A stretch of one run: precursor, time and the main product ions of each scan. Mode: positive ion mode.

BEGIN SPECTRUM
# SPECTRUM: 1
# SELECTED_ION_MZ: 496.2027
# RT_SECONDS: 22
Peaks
119.0485 ... 21
137.0594 ... 999
138.0626 ... 103
154.0859 ... 301
155.0894 ... 33
END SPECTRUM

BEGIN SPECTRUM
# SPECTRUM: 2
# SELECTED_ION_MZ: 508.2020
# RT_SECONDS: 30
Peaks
103.0547 ... 24
120.0804 ... 914
121.0838 ... 78
131.0488 ... 37
149.0590 ... 68
150.0624 ... 12
151.0762 ... 27
166.0860 ... 999
167.0892 ... 120
345.1110 ... 15
END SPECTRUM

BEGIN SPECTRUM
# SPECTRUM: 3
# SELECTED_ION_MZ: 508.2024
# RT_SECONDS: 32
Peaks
103.0544 ... 16
120.0803 ... 851
121.0841 ... 77
127.0379 ... 10
131.0479 ... 32
149.0583 ... 62
166.0860 ... 999
167.0891 ... 117
345.1072 ... 82
346.1100 ... 19
END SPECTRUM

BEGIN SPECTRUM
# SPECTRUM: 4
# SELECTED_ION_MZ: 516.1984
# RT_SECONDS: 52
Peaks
118.0648 ... 14
132.0791 ... 16
144.0801 ... 27
146.0603 ... 167
147.0631 ... 20
159.0924 ... 33
188.0705 ... 999
189.0730 ... 120
205.0966 ... 241
206.1014 ... 32
END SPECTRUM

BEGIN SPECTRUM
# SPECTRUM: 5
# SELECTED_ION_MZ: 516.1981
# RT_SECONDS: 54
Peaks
132.0809 ... 17
144.0799 ... 33
146.0595 ... 154
147.0623 ... 15
159.0914 ... 44
170.0593 ... 14
188.0703 ... 999
189.0734 ... 141
205.0970 ... 245
206.1008 ... 37
END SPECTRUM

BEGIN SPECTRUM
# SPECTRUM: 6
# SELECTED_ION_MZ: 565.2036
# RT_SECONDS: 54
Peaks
132.0818 ... 19
144.0803 ... 20
146.0594 ... 94
147.0625 ... 16
159.0918 ... 31
170.0612 ... 11
188.0704 ... 999
189.0729 ... 130
205.0964 ... 222
206.1021 ... 29
END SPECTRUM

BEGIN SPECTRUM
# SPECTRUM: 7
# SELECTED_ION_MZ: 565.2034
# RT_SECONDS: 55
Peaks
132.0809 ... 14
144.0797 ... 20
146.0593 ... 111
159.0922 ... 44
188.0706 ... 999
189.0739 ... 130
190.0757 ... 11
205.0972 ... 268
206.1007 ... 38
END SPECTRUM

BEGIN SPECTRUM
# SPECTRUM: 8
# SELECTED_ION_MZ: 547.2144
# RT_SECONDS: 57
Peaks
132.0830 ... 10
144.0797 ... 19
146.0601 ... 111
159.0918 ... 26
188.0706 ... 999
189.0740 ... 130
205.0969 ... 233
206.1030 ... 22
389.0972 ... 419
390.1027 ... 41
END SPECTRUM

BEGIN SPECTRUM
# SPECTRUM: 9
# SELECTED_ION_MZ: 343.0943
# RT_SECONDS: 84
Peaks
91.0546 ... 190
119.0487 ... 200
137.0590 ... 999
150.0545 ... 119
165.0668 ... 126
179.0815 ... 57
211.0703 ... 161
255.1124 ... 95
301.1200 ... 103
303.1327 ... 148
END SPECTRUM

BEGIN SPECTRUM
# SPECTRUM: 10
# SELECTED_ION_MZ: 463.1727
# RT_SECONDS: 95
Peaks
239.0878 ... 46
248.0724 ... 83
266.0824 ... 302
284.0911 ... 999
285.0959 ... 206
301.1205 ... 247
302.1194 ... 76
326.1031 ... 51
463.1738 ... 78
END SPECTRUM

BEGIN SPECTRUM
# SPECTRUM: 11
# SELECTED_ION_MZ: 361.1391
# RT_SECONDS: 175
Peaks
119.0471 ... 151
136.0569 ... 57
151.0751 ... 999
152.0788 ... 58
165.0642 ... 84
181.0481 ... 187
196.0890 ... 59
211.0740 ... 68
317.1498 ... 100
361.1412 ... 421
END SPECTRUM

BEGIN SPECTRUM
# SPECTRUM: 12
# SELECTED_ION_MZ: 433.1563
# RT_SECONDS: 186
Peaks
147.0558 ... 50
181.0511 ... 107
225.1044 ... 62
253.0971 ... 50
271.1077 ... 999
272.1106 ... 125
430.0716 ... 91
431.0757 ... 96
END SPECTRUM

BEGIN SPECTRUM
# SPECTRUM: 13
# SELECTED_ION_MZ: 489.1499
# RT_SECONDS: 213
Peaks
132.0435 ... 69
148.0383 ... 385
149.0446 ... 172
179.0567 ... 85
281.0923 ... 350
282.0976 ... 98
309.0864 ... 123
327.0983 ... 999
328.1005 ... 311
339.0972 ... 80
END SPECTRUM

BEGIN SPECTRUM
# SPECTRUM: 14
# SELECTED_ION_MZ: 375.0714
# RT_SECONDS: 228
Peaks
119.0492 ... 88
121.0280 ... 253
147.0095 ... 194
147.0438 ... 668
148.0466 ... 65
165.0176 ... 199
165.0593 ... 45
181.0453 ... 54
211.0230 ... 999
212.0268 ... 86
END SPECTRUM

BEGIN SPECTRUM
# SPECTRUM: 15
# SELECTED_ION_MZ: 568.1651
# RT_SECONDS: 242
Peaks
167.0705 ... 84
175.0765 ... 65
181.0491 ... 591
255.0847 ... 283
256.0903 ... 65
271.0615 ... 999
272.0635 ... 273
287.0555 ... 143
431.1195 ... 283
432.1149 ... 73
END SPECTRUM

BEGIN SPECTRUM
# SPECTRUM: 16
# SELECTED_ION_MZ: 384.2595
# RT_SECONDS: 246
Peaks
72.0818 ... 92
156.1381 ... 565
157.1401 ... 72
178.1204 ... 216
183.1069 ... 26
183.1479 ... 946
184.1516 ... 166
205.1312 ... 999
206.1331 ... 40
223.1421 ... 27
END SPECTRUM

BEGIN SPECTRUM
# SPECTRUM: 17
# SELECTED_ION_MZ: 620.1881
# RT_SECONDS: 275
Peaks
331.9532 ... 100
393.9719 ... 175
413.9774 ... 133
415.9723 ... 128
455.9876 ... 191
475.9950 ... 195
477.9901 ... 367
540.0055 ... 999
541.0090 ... 96
558.0160 ... 335
END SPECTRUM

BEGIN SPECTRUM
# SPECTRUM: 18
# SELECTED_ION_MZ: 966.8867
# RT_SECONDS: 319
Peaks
229.1181 ... 999
230.1206 ... 108
330.1646 ... 89
551.3187 ... 211
607.3140 ... 110
713.3896 ... 142
713.8889 ... 99
791.4340 ... 117
791.9355 ... 111
862.5050 ... 133
END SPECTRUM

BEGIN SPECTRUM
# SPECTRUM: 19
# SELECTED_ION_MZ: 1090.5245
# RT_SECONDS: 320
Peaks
145.0491 ... 231
205.1932 ... 187
220.0618 ... 263
439.3578 ... 813
440.3599 ... 199
472.1080 ... 999
473.1152 ... 171
490.1208 ... 968
491.1240 ... 239
1090.5237 ... 907
END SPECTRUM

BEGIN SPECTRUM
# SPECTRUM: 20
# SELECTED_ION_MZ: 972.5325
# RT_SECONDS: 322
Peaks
191.1792 ... 343
196.0971 ... 239
203.1795 ... 147
205.1952 ... 204
354.1183 ... 999
355.1212 ... 160
372.1287 ... 276
439.3571 ... 894
440.3608 ... 309
972.5347 ... 909
END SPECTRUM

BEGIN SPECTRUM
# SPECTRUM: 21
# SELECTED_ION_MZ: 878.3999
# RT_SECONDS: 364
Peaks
308.1259 ... 999
309.1291 ... 181
310.1321 ... 21
326.1364 ... 139
327.1398 ... 26
456.6920 ... 15
593.2626 ... 25
594.2657 ... 12
END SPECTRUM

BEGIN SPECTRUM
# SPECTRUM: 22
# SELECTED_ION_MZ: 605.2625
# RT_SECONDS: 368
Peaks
308.1243 ... 999
309.1287 ... 313
320.1256 ... 413
321.1299 ... 83
322.1414 ... 98
323.1492 ... 44
324.0959 ... 45
END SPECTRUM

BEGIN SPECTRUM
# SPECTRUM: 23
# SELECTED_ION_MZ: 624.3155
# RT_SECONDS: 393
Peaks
112.0756 ... 128
169.0645 ... 59
197.0600 ... 43
199.0754 ... 62
227.0703 ... 534
228.0733 ... 70
312.1596 ... 999
313.1631 ... 193
540.0056 ... 81
622.0295 ... 779
END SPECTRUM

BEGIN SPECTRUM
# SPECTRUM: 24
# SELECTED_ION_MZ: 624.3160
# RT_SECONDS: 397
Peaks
112.0757 ... 60
227.0699 ... 135
312.1595 ... 203
313.1620 ... 39
393.9707 ... 22
475.9927 ... 23
477.9890 ... 38
540.0053 ... 117
558.0144 ... 39
622.0291 ... 999
END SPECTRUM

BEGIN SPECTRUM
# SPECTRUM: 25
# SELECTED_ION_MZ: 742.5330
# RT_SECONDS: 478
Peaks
306.2808 ... 999
307.2852 ... 226
308.2941 ... 833
309.2995 ... 194
313.2779 ... 71
337.2734 ... 99
339.2846 ... 83
434.2308 ... 97
603.5384 ... 262
604.5307 ... 80
END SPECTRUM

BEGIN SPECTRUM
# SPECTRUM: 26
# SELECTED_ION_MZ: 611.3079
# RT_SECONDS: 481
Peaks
147.0439 ... 28
365.1035 ... 25
611.3066 ... 999
END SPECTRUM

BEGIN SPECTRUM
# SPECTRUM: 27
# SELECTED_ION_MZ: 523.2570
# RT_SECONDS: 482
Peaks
523.1876 ... 65
523.2546 ... 999
END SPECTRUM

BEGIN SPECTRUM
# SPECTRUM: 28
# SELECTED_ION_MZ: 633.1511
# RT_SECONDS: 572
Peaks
223.0647 ... 131
225.0597 ... 114
285.0076 ... 82
287.0078 ... 104
299.0609 ... 120
355.0739 ... 153
356.0696 ... 101
357.0674 ... 264
358.0697 ... 111
633.1479 ... 999
END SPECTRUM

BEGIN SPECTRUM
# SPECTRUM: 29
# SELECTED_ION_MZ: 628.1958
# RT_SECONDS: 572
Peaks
223.0633 ... 458
225.0426 ... 270
285.0083 ... 391
299.0613 ... 565
300.0623 ... 174
355.0701 ... 999
356.0683 ... 309
357.0672 ... 149
359.0254 ... 252
371.1019 ... 257
END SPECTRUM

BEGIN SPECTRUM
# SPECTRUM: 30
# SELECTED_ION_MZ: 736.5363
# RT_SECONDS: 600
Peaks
184.0724 ... 822
306.2820 ... 230
433.2330 ... 194
734.5641 ... 76
736.5318 ... 999
END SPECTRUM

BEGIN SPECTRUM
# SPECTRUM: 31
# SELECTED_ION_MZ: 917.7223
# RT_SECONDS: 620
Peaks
261.2160 ... 45
319.2230 ... 70
597.4910 ... 52
598.4930 ... 42
599.5079 ... 72
615.5007 ... 38
637.4833 ... 104
638.4805 ... 52
878.7316 ... 42
917.7229 ... 999
END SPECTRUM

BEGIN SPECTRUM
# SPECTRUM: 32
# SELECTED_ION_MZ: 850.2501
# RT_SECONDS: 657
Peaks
223.0636 ... 234
285.0081 ... 149
299.0610 ... 447
355.0694 ... 999
356.0714 ... 359
357.0666 ... 221
359.0294 ... 324
371.1016 ... 433
429.0887 ... 290
430.0918 ... 137
END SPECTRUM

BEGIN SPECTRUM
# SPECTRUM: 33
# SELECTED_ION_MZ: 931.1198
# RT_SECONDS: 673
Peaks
200.1220 ... 44
475.2915 ... 49
591.3846 ... 53
597.4882 ... 36
598.4980 ... 27
649.4102 ... 34
707.4587 ... 44
765.4987 ... 40
928.6486 ... 38
931.1193 ... 999
END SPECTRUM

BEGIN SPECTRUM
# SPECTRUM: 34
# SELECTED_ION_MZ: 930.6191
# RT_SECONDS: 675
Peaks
87.0442 ... 39
157.1242 ... 41
307.2623 ... 38
533.3378 ... 36
591.3763 ... 41
597.4890 ... 54
649.4117 ... 42
765.4918 ... 49
928.6495 ... 43
930.6199 ... 999
END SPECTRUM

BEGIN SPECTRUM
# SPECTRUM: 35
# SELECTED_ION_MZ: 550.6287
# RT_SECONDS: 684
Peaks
298.3466 ... 51
550.6295 ... 999
END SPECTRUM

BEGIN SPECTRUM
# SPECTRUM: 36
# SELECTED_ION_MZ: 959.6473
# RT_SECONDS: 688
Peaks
99.0803 ... 45
649.4133 ... 46
765.5066 ... 50
897.7025 ... 165
898.7059 ... 233
899.6812 ... 46
957.1547 ... 50
959.6382 ... 999
END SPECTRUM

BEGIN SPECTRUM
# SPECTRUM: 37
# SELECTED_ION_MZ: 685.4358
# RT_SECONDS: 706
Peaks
552.3356 ... 6
685.4361 ... 999
END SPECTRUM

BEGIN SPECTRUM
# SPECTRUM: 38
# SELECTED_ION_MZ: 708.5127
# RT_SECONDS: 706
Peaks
439.2042 ... 167
495.2675 ... 727
496.2690 ... 219
551.3284 ... 977
552.3309 ... 344
607.3912 ... 999
608.3966 ... 436
609.3965 ... 115
663.4541 ... 917
664.4584 ... 491
END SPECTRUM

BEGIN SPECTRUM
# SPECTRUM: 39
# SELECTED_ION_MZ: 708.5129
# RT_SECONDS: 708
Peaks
439.2015 ... 161
495.2668 ... 886
496.2714 ... 259
551.3284 ... 998
552.3333 ... 387
607.3918 ... 999
608.3951 ... 419
609.3954 ... 88
663.4543 ... 813
664.4584 ... 426
END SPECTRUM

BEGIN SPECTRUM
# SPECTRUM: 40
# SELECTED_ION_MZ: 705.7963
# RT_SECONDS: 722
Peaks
481.3085 ... 51
551.3314 ... 148
607.3909 ... 117
641.5043 ... 159
649.4169 ... 49
663.4522 ... 108
690.1325 ... 44
690.4562 ... 72
690.8015 ... 57
705.7984 ... 999
END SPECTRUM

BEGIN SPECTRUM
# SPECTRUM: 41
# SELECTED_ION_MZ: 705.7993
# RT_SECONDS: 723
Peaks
481.3073 ... 68
495.2644 ... 101
551.3312 ... 133
591.3648 ... 61
607.3953 ... 160
608.3948 ... 66
641.5101 ... 121
663.4518 ... 142
690.1337 ... 127
705.8002 ... 999
END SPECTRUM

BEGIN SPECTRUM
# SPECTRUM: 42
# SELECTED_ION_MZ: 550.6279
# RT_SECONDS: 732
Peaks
550.6296 ... 999
END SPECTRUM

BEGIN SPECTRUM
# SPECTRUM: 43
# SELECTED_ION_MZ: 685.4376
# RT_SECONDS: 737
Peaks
683.4392 ... 104
685.4356 ... 999
END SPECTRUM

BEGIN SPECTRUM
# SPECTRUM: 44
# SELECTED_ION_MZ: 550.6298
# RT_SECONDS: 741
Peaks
115.9657 ... 39
550.6290 ... 999
END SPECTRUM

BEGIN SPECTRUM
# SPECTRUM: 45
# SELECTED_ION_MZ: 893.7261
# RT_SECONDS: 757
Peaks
319.2220 ... 46
575.5011 ... 23
597.4871 ... 31
599.5150 ... 16
613.4795 ... 63
614.4852 ... 24
637.4803 ... 30
638.4806 ... 29
891.7101 ... 25
893.7214 ... 999
END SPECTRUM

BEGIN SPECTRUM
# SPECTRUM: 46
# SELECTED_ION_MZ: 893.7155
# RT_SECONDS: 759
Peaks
319.2234 ... 45
575.4954 ... 16
576.4977 ... 13
597.4937 ... 27
613.4771 ... 33
614.4752 ... 20
637.4885 ... 53
638.5023 ... 20
891.7206 ... 18
893.7204 ... 999
END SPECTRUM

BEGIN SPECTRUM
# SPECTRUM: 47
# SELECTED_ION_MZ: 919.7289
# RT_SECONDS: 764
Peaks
319.2321 ... 31
637.4819 ... 36
639.4975 ... 37
917.7085 ... 29
919.7374 ... 999
END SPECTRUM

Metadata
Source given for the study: food metagenome
Mass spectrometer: maXis
Preparation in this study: Ethanol extraction of food samples; C18 reversed-phase UHPLC, Bruker maXis Impact QTOF, positive-mode data-dependent LC-MS/MS.
Study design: Grain, plant, animal-feed and complex food samples from the Global FoodOmics project were profiled by untargeted LC-MS/MS. The design is a survey of many different foods with no intervention.
This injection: method: C18 RP-UHPLC, positive mode LC-MS/MS, Bruker maXis Impact; material: Beets_cooked_NS_as_to_form_NS_as_to_fat_added_in_cooking; extract: ethanol; food description: beet
Dataset: GFOP - Food - Plate22 grain complex
Repository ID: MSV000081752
